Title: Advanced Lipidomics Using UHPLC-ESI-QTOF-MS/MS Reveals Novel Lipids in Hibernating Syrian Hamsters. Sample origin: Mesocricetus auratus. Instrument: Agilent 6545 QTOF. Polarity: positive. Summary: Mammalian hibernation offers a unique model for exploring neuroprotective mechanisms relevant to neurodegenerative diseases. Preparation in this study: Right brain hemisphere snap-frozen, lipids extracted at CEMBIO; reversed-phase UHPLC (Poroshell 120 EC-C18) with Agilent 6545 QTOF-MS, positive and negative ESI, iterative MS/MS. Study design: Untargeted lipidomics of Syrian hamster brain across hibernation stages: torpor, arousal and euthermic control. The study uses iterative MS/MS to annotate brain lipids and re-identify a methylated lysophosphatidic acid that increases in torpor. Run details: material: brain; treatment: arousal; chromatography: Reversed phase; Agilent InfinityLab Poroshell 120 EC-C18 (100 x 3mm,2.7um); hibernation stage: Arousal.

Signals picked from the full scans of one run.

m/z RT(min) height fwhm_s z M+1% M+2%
344.228 0.77 1.4e4 4 1 19 -
541.262 0.77 1.3e4 4 - - -
277.105 0.77 1.3e4 3 - - -
162.149 0.77 9.0e3 3 - - -
585.289 0.77 8.6e3 3 - - -
283.175 0.77 8.2e3 5 1 12 -
156.042 0.77 7.0e3 3 - - -
207.014 0.77 5.7e3 3 - - -
629.315 0.77 5.2e3 3 - - -
201.934 0.77 5.2e3 4 - - -
327.201 0.77 4.8e3 4 - - -
152.023 0.77 3.9e3 4 - - -
137.046 0.79 1.2e5 5 1 6 -
114.067 0.79 2.2e4 6 1 4 -
175.002 0.79 1.3e4 4 1 12 10
239.149 0.79 9.3e3 5 1 12 23
116.071 0.79 9.1e3 6 - - -
300.202 0.79 6.0e3 5 1 14 -
159.028 0.79 5.4e3 5 - - -
195.122 0.79 4.9e3 5 - - -
104.071 0.80 1.6e4 7 - - -
123.055 0.80 1.4e4 4 - - -
202.180 0.80 6.5e3 4 - - -
120.081 0.82 1.2e4 3 1 9 -
150.055 0.82 1.2e4 4 - - -
166.086 0.82 4.0e3 5 - - -
316.212 0.89 1.2e4 4 1 18 -
323.128 0.89 4.3e3 4 - - -
184.073 0.94 1.3e4 28 1 7 -
148.097 0.95 7.2e3 211 - - -
459.270 0.97 4.3e3 4 - - -
418.243 0.97 3.9e3 4 - - -
175.119 1.02 2.2e4 30 1 9 -
473.266 1.09 7.8e5 4 1 25 4
415.212 1.09 9.8e4 4 1 22 3
432.238 1.09 4.3e4 4 1 24 4
489.296 1.09 5.9e3 4 1 33 -
119.090 1.10 2.2e4 212 1 12 -
110.071 1.17 6.4e3 37 - - -
156.077 1.19 6.9e3 40 1 14 -
194.118 1.24 7.9e3 213 - - -
343.296 1.25 4.1e3 5 1 19 -
453.343 1.40 7.0e3 467 - - -
244.263 1.50 3.7e3 6 1 21 -
570.282 1.67 5.2e3 6 1 31 -
355.284 1.73 3.8e3 9 1 25 -
431.348 1.75 6.3e3 6 1 23 -
444.332 1.77 4.4e3 5 1 33 -
224.128 1.78 6.9e4 210 1 14 -
400.305 1.82 3.9e3 4 1 29 -
222.112 1.87 3.4e4 208 - - -
118.087 1.88 4.4e5 213 - - -
340.259 1.90 1.1e4 246 - - -
227.175 1.97 9.2e3 195 - - -
494.324 1.97 6.9e3 9 1 30 6
223.116 1.97 5.4e3 194 - - -
568.339 1.97 4.9e3 5 1 32 -
544.340 2.03 8.5e3 5 1 29 -
448.342 2.03 5.0e3 5 1 33 -
526.292 2.05 1.3e4 5 1 27 -
288.290 2.10 5.1e4 5 1 18 2
568.339 2.10 2.6e4 5 1 32 8
502.292 2.12 1.0e4 5 1 34 8
526.293 2.18 6.0e4 5 1 27 4
544.340 2.18 3.5e4 5 1 28 6
548.274 2.18 9.9e3 5 1 28 -
570.256 2.18 4.5e3 5 1 25 -
285.229 2.20 4.7e3 388 - - -
398.312 2.20 4.4e3 642 - - -
520.339 2.23 6.8e3 5 1 32 -
502.293 2.27 4.5e4 4 1 27 5
524.276 2.27 8.1e3 4 1 32 -
546.257 2.27 3.9e3 5 1 27 -
463.130 2.30 6.4e3 5 1 48 32
297.082 2.30 6.1e3 5 1 24 19
371.101 2.30 5.4e3 5 1 34 25
445.119 2.30 4.3e3 5 1 45 32
223.064 2.32 5.2e3 5 1 26 9
922.010 2.33 3.7e4 514 - - -
556.441 2.40 4.0e3 7 1 35 -
400.343 2.42 2.4e5 4 1 21 -
496.340 2.42 4.1e4 5 1 23 4
402.355 2.43 1.0e4 7 1 24 -
512.415 2.45 4.7e3 7 1 34 -
468.389 2.50 5.0e3 8 1 36 -
288.290 2.52 5.6e4 5 1 16 2
300.289 2.53 3.5e4 6 1 18 3
282.279 2.53 1.5e4 7 1 20 -
424.363 2.57 4.9e3 7 1 28 -
426.358 2.60 1.8e5 5 1 25 4
522.355 2.60 3.3e4 5 1 28 5
496.340 2.62 3.0e5 4 1 20 3
518.322 2.62 1.4e4 5 1 24 -
554.393 2.62 1.0e4 4 1 24 -
104.107 2.62 6.7e3 6 1 5 -
325.234 2.68 4.0e3 5 1 21 -
480.308 2.70 8.6e3 5 1 22 -
410.374 2.70 3.7e3 5 1 27 -
462.334 2.72 4.8e4 6 1 25 33
454.293 2.72 1.8e4 5 1 24 5
476.275 2.72 3.8e3 5 1 21 -
522.356 2.78 1.4e5 5 1 26 4
544.338 2.78 7.6e3 5 1 26 -
104.107 2.78 5.7e3 6 - - -
406.343 2.80 5.6e3 5 1 29 -
348.290 2.80 5.5e3 5 1 27 -
480.309 2.88 3.2e4 5 1 23 5
502.290 2.88 6.2e3 5 1 30 7
530.324 2.92 7.2e3 5 1 31 -
425.266 2.97 5.1e3 5 1 34 -
316.321 3.02 2.7e4 6 1 22 2
371.101 3.07 6.2e4 5 1 33 19
595.202 3.07 2.9e4 5 1 51 34
537.149 3.07 7.8e3 5 1 50 31
519.138 3.07 5.0e3 5 1 48 32
223.064 3.07 4.8e3 5 1 18 -
554.176 3.08 5.3e4 5 1 49 32
438.298 3.08 7.0e3 5 1 21 -
128.954 3.13 7.5e3 376 - - -
300.289 3.20 6.2e3 5 1 22 -
464.314 3.23 1.3e4 5 1 23 5
428.374 3.28 1.8e5 5 1 24 -
430.386 3.28 1.1e4 7 1 21 4
524.371 3.28 6.8e3 5 1 30 -
540.446 3.32 4.4e3 86 - - -
326.305 3.37 1.1e4 5 1 24 -
384.358 3.37 5.7e3 6 - - -
496.420 3.38 4.2e3 102 - - -
482.324 3.38 4.0e3 5 - - -
353.266 3.42 4.0e3 4 - - -
445.119 3.43 3.7e3 5 - - -
316.321 3.45 2.1e4 5 1 21 2
452.394 3.45 4.6e3 115 - - -
524.371 3.47 6.0e4 5 1 27 5
104.107 3.47 4.0e3 5 - - -
353.267 3.55 7.3e4 5 1 19 2
482.324 3.55 3.0e4 5 1 27 5
727.601 3.55 1.3e4 5 1 46 10
331.284 3.55 1.3e4 5 1 21 -
683.543 3.55 8.5e3 5 1 37 10
504.306 3.55 6.4e3 5 1 26 -
369.240 3.55 6.4e3 5 1 24 10
313.274 3.55 4.4e3 5 - - -
550.387 3.57 4.3e3 5 1 34 -
444.380 3.73 7.6e4 5 1 25 3
228.196 3.73 7.1e3 5 1 15 -
408.308 3.73 4.3e3 4 - - -
445.120 3.75 5.8e3 5 1 37 26
241.074 3.75 3.9e3 4 1 19 -
628.195 3.77 1.8e5 5 1 53 36
669.222 3.77 8.0e4 5 1 56 41
371.101 3.77 1.8e4 5 1 35 19
223.064 3.77 1.3e4 5 1 17 10
611.168 3.77 4.5e3 4 1 57 40
593.157 3.77 3.8e3 4 1 60 42
466.329 3.90 6.7e3 5 1 28 -
444.380 3.93 6.0e4 5 1 23 4
228.196 3.93 5.1e3 5 - - -
568.192 4.12 3.3e4 4 1 52 35
609.218 4.12 9.3e3 4 1 63 37
519.139 4.12 4.5e3 4 1 44 33
381.297 4.20 6.9e3 5 - - -
383.444 4.23 5.5e3 42 - - -
702.214 4.32 2.9e5 5 1 63 44
743.241 4.32 1.9e5 5 1 59 45
497.395 4.32 6.1e3 5 1 31 -
445.119 4.32 4.9e3 5 1 40 -
381.298 4.33 8.9e4 5 1 20 3
391.284 4.33 2.9e4 6 1 25 -
359.316 4.33 2.7e4 4 1 21 3
739.605 4.33 1.1e4 5 1 42 11
376.342 4.33 9.9e3 4 - - -
149.023 4.33 8.0e3 8 1 8 -
341.304 4.33 6.3e3 5 1 23 -
805.539 4.33 5.5e3 5 1 47 -
783.663 4.33 5.3e3 6 1 43 13
449.337 4.35 1.9e4 8 1 27 5
382.441 4.35 1.7e4 41 - - -
397.271 4.35 7.5e3 7 1 26 11
371.316 4.42 1.1e4 31 1 23 -
642.211 4.68 7.4e4 5 1 54 37
683.237 4.68 3.2e4 5 1 59 44
686.235 4.68 5.4e3 5 1 44 15
368.425 4.72 2.6e4 51 1 29 -
612.163 4.82 5.6e3 8 1 55 40
776.234 4.83 2.9e5 4 1 69 55
817.260 4.83 2.9e5 4 1 74 54
419.315 4.96 4.0e3 45 - - -
338.342 4.98 2.4e4 5 1 21 -
1065.042 5.05 7.2e3 5 2 104 -
1087.025 5.05 5.6e3 5 2 100 -
657.235 5.05 5.4e3 6 1 26 -
1098.014 5.05 4.6e3 5 2 116 -
1076.032 5.05 4.0e3 5 2 111 -
1109.005 5.05 3.9e3 6 2 103 -
716.229 5.35 6.8e4 5 1 64 47
757.256 5.35 5.2e4 5 1 60 48
891.279 5.46 2.5e5 5 1 80 66
850.252 5.46 2.0e5 5 1 80 64
657.235 5.53 1.2e4 6 1 29 7
952.466 5.53 5.1e3 11 2 83 -
1181.751 5.53 4.0e3 6 1 76 28
941.475 5.55 5.8e3 10 2 104 -
686.182 5.56 8.0e3 8 1 56 50
505.396 5.61 4.5e3 46 - - -
429.373 5.81 1.0e4 6 - - -
599.503 6.03 1.4e4 6 1 42 11
881.514 6.05 6.0e3 6 1 52 16
859.532 6.05 4.4e3 6 1 56 18
625.519 6.16 1.3e4 6 1 42 11
878.569 6.16 7.7e3 7 1 50 17
885.548 6.16 5.9e3 8 1 50 14
907.530 6.16 5.6e3 7 1 55 17
831.275 6.23 5.1e4 6 1 74 60
790.248 6.23 4.9e4 6 1 72 57
589.461 6.23 1.2e4 27 1 36 11
599.503 6.25 4.0e3 6 1 44 -
965.297 6.31 1.7e5 6 1 90 75
924.271 6.31 1.2e5 6 1 88 76
836.523 6.31 1.0e4 7 1 57 18
804.553 6.31 4.5e3 10 1 49 15
834.527 6.36 5.7e3 17 1 48 -
854.569 6.38 1.4e4 7 1 53 16
760.201 6.46 4.6e3 9 1 76 69
780.553 6.55 5.2e3 9 1 50 14
812.522 6.56 7.8e3 6 1 52 15
830.569 6.63 1.1e4 8 1 48 13
728.603 6.63 8.1e3 7 1 53 13
750.585 6.63 4.3e3 6 1 43 17
738.506 6.71 3.9e3 7 1 50 19
788.522 6.80 4.5e3 8 1 55 14
806.569 6.88 6.2e3 8 1 53 20
640.587 7.21 1.3e4 22 1 43 10
725.556 7.23 4.3e3 8 1 41 -
409.321 7.25 1.0e4 15 1 28 8
423.336 7.25 8.5e3 14 - - -
703.575 7.28 8.6e4 7 1 39 8
627.535 7.28 4.9e4 7 1 40 9
577.519 7.28 1.6e4 8 1 40 10
887.564 7.28 1.6e4 7 1 48 15
369.351 7.28 1.4e4 8 1 27 5
909.546 7.28 1.3e4 8 1 48 16
931.527 7.28 6.6e3 8 1 52 19
904.590 7.28 3.7e3 7 1 57 20
756.553 7.30 6.0e3 15 1 48 14
832.585 7.30 5.0e3 7 1 50 16
656.539 7.30 3.7e3 7 1 44 -
706.538 7.31 1.0e5 6 1 37 8
764.591 7.33 1.6e4 8 1 43 14
782.569 7.33 4.1e3 7 1 45 18
429.289 7.36 9.8e3 14 1 25 -
437.352 7.36 3.7e3 15 - - -
395.305 7.38 1.1e4 15 - - -
443.305 7.38 1.0e4 14 - - -
457.320 7.38 7.4e3 14 1 27 11
905.293 7.41 3.6e4 6 1 77 67
864.266 7.41 2.7e4 7 1 81 66
594.557 7.43 2.4e4 7 1 39 10
864.623 7.45 1.3e5 9 1 45 11
1039.316 7.45 8.5e4 7 1 100 90
998.289 7.45 5.7e4 7 1 90 82
806.571 7.46 6.0e5 9 1 46 10
858.525 7.46 2.4e4 15 1 47 15
828.551 7.46 2.2e4 8 1 52 15
880.507 7.46 1.1e4 16 1 48 15
902.489 7.46 6.5e3 15 - - -
836.544 7.48 1.0e5 14 1 45 13
762.527 7.53 8.0e3 15 1 43 -
729.590 7.55 2.7e4 8 1 46 10
1235.843 7.55 3.8e3 7 1 79 37
790.607 7.56 6.7e4 21 1 41 10
732.555 7.58 4.5e5 11 1 41 7
754.536 7.58 1.6e4 12 1 43 12
832.586 7.66 1.2e5 9 1 47 12
890.638 7.66 2.6e4 8 1 51 16
840.553 7.66 1.5e4 8 1 48 15
854.566 7.66 5.5e3 10 1 55 16
764.524 7.68 1.8e5 8 1 41 9
786.504 7.68 2.8e4 8 1 42 -
822.575 7.68 1.3e4 7 1 51 13
808.486 7.68 1.1e4 8 1 47 -
810.524 7.73 3.7e3 21 1 57 -
788.543 7.76 1.6e4 21 1 44 -
782.572 7.80 1.0e6 9 1 48 10
840.624 7.80 2.4e5 8 1 44 10
804.552 7.80 4.4e4 8 1 44 -
848.591 7.86 5.9e3 9 1 54 17
790.539 7.88 9.6e4 9 1 42 11
812.528 7.88 1.5e4 11 1 49 13
834.506 7.88 6.6e3 10 1 53 -
522.597 7.91 5.6e3 20 - - -
758.571 8.01 3.5e5 9 1 42 9
808.586 8.01 1.7e5 9 1 44 10
816.622 8.01 5.0e4 6 1 46 11
866.638 8.01 2.5e4 7 1 48 14
780.551 8.01 1.4e4 9 1 43 -
830.566 8.01 8.1e3 9 1 47 -
740.523 8.03 1.3e5 8 1 40 8
762.505 8.03 2.0e4 8 1 43 -
716.522 8.03 8.6e3 10 1 47 12
784.486 8.03 8.1e3 9 1 46 -
798.575 8.03 6.4e3 7 1 52 14
747.565 8.03 6.3e3 8 1 47 14
720.554 8.19 1.5e4 9 1 42 11
881.564 8.19 6.7e3 16 1 57 -
788.523 8.23 1.7e4 11 1 49 -
766.539 8.24 1.1e5 10 1 44 10
784.585 8.24 3.2e4 11 1 45 11
810.503 8.24 8.9e3 10 1 50 -
746.569 8.46 3.0e4 11 1 42 -
742.538 8.49 9.1e3 11 1 44 13
748.528 8.56 1.5e5 9 1 38 9
770.509 8.56 2.4e4 9 1 43 11
806.577 8.56 5.9e3 7 1 56 -
784.585 8.58 3.0e4 12 1 46 13
808.585 8.58 1.9e4 15 1 46 -
792.491 8.58 1.1e4 9 1 44 14
772.585 8.73 3.7e3 14 1 48 -
796.584 8.74 5.5e3 10 1 49 18
774.544 8.78 1.0e5 10 1 44 10
796.525 8.78 1.6e4 11 1 51 15
818.507 8.78 8.1e3 12 1 48 15
832.595 8.79 4.1e3 9 1 57 90
802.651 8.81 5.1e3 7 1 47 14
810.600 8.81 4.2e3 13 1 51 18
766.580 8.83 2.9e4 9 1 45 -
744.598 8.83 1.5e4 10 1 44 13
726.588 8.83 1.1e4 10 1 47 15
766.538 8.84 5.5e3 10 1 54 -
750.543 8.91 9.8e3 9 1 50 13
621.520 8.93 3.9e3 22 1 44 13
668.619 8.94 1.4e4 22 1 43 -
596.573 8.98 5.4e4 10 1 37 7
538.519 8.98 1.0e4 9 1 42 10
520.509 8.98 7.3e3 9 1 40 9
724.528 8.99 8.0e4 9 1 39 10
1113.334 8.99 4.3e4 8 1 101 99
1072.307 8.99 2.7e4 9 1 103 103
746.509 8.99 1.3e4 9 1 41 -
560.501 8.99 9.4e3 9 1 41 9
768.491 8.99 7.2e3 9 1 40 12
979.312 9.03 2.3e4 9 1 87 79
938.285 9.03 1.8e4 9 1 88 78
700.527 9.03 5.1e3 12 1 43 -
776.559 9.11 5.4e3 12 1 55 16
731.608 9.13 7.0e5 10 1 43 9
753.588 9.13 7.3e4 9 1 40 10
784.585 9.13 7.1e3 13 1 48 -
104.107 9.13 4.4e3 12 - - -
789.659 9.14 5.0e3 9 1 46 17
838.555 9.18 1.4e4 11 1 46 -
734.572 9.19 3.7e6 10 1 42 9
792.625 9.19 1.2e6 9 1 46 10
756.553 9.19 2.5e5 9 1 38 8
1468.131 9.19 1.3e4 7 1 84 35
757.054 9.19 6.7e3 10 - - -
864.549 9.19 5.8e3 11 1 46 12
841.529 9.19 5.1e3 11 1 46 -
772.525 9.21 3.5e4 12 1 46 -
868.653 9.23 1.3e4 10 1 53 15
1484.103 9.23 3.8e3 9 1 91 48
750.544 9.24 1.5e5 12 1 41 9
810.601 9.24 4.5e4 12 1 47 12
808.596 9.24 1.2e4 12 1 51 -
794.507 9.24 8.3e3 13 1 50 -
750.584 9.38 3.3e4 7 1 41 11
786.656 9.38 2.1e4 8 1 47 15
834.602 9.39 3.0e5 9 1 47 11
892.654 9.39 6.5e4 9 1 50 15
728.603 9.39 1.8e4 10 1 43 10
856.582 9.39 1.7e4 10 1 47 14
622.589 9.43 1.9e5 9 1 39 7
586.517 9.43 2.7e4 11 1 38 9
564.535 9.44 4.5e4 10 1 40 9
546.524 9.44 2.5e4 10 1 33 7
890.564 9.48 8.0e3 15 1 45 15
840.525 9.48 4.5e3 16 - - -
876.541 9.48 3.8e3 12 2 91 -
760.589 9.49 7.2e6 14 1 48 11
818.641 9.49 1.9e6 13 1 47 11
782.569 9.49 5.2e5 12 1 42 8
1520.163 9.49 7.5e4 8 1 94 39
798.541 9.49 2.6e4 12 1 44 15
864.570 9.49 2.5e4 14 1 46 13
783.069 9.49 2.2e4 10 - - -
1542.143 9.49 1.2e4 8 1 100 45
867.544 9.51 7.8e3 15 1 50 14
540.304 9.51 4.9e3 13 1 31 -
824.556 9.53 4.3e3 17 1 50 -
860.616 9.54 7.5e3 10 1 53 16
768.554 9.56 9.6e3 11 1 50 15
790.559 9.59 1.1e4 30 1 45 -
726.543 9.61 4.9e3 12 1 49 15
680.480 9.61 4.8e3 13 1 52 12
721.509 9.63 5.3e5 12 1 44 8
663.454 9.63 1.7e5 12 1 40 9
685.435 9.63 6.9e3 12 1 45 13
792.555 9.71 2.7e5 11 1 43 10
814.536 9.71 4.2e4 11 1 47 13
836.518 9.71 1.6e4 11 1 48 14
